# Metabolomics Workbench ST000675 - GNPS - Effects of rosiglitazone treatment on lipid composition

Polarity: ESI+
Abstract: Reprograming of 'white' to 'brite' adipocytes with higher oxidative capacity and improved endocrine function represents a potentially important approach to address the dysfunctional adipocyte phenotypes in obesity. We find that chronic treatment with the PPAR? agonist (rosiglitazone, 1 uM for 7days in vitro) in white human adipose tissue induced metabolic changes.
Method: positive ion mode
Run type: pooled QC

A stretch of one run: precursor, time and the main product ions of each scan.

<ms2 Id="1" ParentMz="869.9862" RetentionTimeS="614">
<mz>88.1138 89.1176 263.2722 537.5036 565.5055 570.5546 572.4813 572.5750 575.4974 581.5571 587.5200 589.5123 598.4926 599.4959 617.5688 782.5842 851.7179 851.7653</mz>
<abundance>999 415 68 147 75 76 84 403 270 169 102 128 86 52 105 275 92 185</abundance>
</ms2>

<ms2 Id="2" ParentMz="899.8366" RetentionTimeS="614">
<mz>261.2217 263.2377 339.2906 575.5054 576.5089 578.5230 597.4901 598.4930 599.5046 600.5073 601.5197 602.5225 603.5374 604.5391 625.5206 626.5246 864.7566 882.7650</mz>
<abundance>45 44 51 114 206 54 56 112 612 927 677 999 265 489 112 252 135 952</abundance>
</ms2>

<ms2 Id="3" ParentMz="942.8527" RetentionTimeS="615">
<mz>88.1136 601.5172 939.8185 942.8506</mz>
<abundance>178 9 6 999</abundance>
</ms2>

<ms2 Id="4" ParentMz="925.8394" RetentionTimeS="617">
<mz>313.2561 314.2620 575.5054 576.5085 577.5200 578.5241 601.5190 602.5217 603.5360 604.5396 625.5204 626.5242 627.5368 628.5380 651.5349 652.5401 890.7689 908.7812</mz>
<abundance>91 51 266 395 248 359 141 241 112 211 314 626 206 448 293 717 87 999</abundance>
</ms2>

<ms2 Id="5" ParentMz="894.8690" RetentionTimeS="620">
<mz>88.1136 89.1220 102.1306 264.2743 547.5101 573.4846 577.5036 577.5287 579.5263 612.5966 829.6642 859.7103 859.7466 877.7111</mz>
<abundance>471 67 115 611 165 169 85 367 255 174 609 999 276 70</abundance>
</ms2>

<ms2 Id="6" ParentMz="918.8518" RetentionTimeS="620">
<mz>88.1139 612.8895 613.8951 614.8988 918.8527</mz>
<abundance>214 83 999 200 720</abundance>
</ms2>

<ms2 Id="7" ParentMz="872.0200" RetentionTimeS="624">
<mz>338.2656 572.5427 572.5774 574.4845 576.5119 598.4907 598.5167 854.7235 854.7812</mz>
<abundance>192 500 999 751 251 255 383 763 153</abundance>
</ms2>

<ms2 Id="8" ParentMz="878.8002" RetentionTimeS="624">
<mz>247.2351 265.2446 575.4907 576.5089 577.5075 578.5140 579.5203 580.5318 581.5363 602.5296 603.5275 604.5306 605.5339 606.5435 607.5579 843.7767 861.7728 878.8015</mz>
<abundance>6 10 6 39 101 157 171 102 76 33 99 139 99 12 9 6 42 999</abundance>
</ms2>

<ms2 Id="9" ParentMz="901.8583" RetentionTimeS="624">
<mz>263.2372 265.2529 339.2904 576.5085 577.5213 578.5231 599.5054 600.5085 601.5193 602.5220 603.5352 604.5377 606.5537 627.5366 628.5403 866.7707 884.7811</mz>
<abundance>38 32 33 41 45 81 138 271 696 999 540 777 37 52 119 68 498</abundance>
</ms2>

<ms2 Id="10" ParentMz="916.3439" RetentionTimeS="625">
<mz>610.8737 611.8809 612.8877 613.8930 614.8972 916.3427</mz>
<abundance>58 586 520 210 24 999</abundance>
</ms2>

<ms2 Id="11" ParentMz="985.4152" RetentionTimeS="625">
<mz>88.1142 102.1284 985.4158</mz>
<abundance>127 239 999</abundance>
</ms2>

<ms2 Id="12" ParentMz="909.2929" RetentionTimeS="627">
<mz>102.1262 579.5387 599.4907 604.8608 605.8312 607.8566 608.8644 609.8645 623.5052 625.5104 905.7225 905.7631 909.2915 909.3056</mz>
<abundance>152 72 37 74 310 148 111 111 113 339 91 999 376 249</abundance>
</ms2>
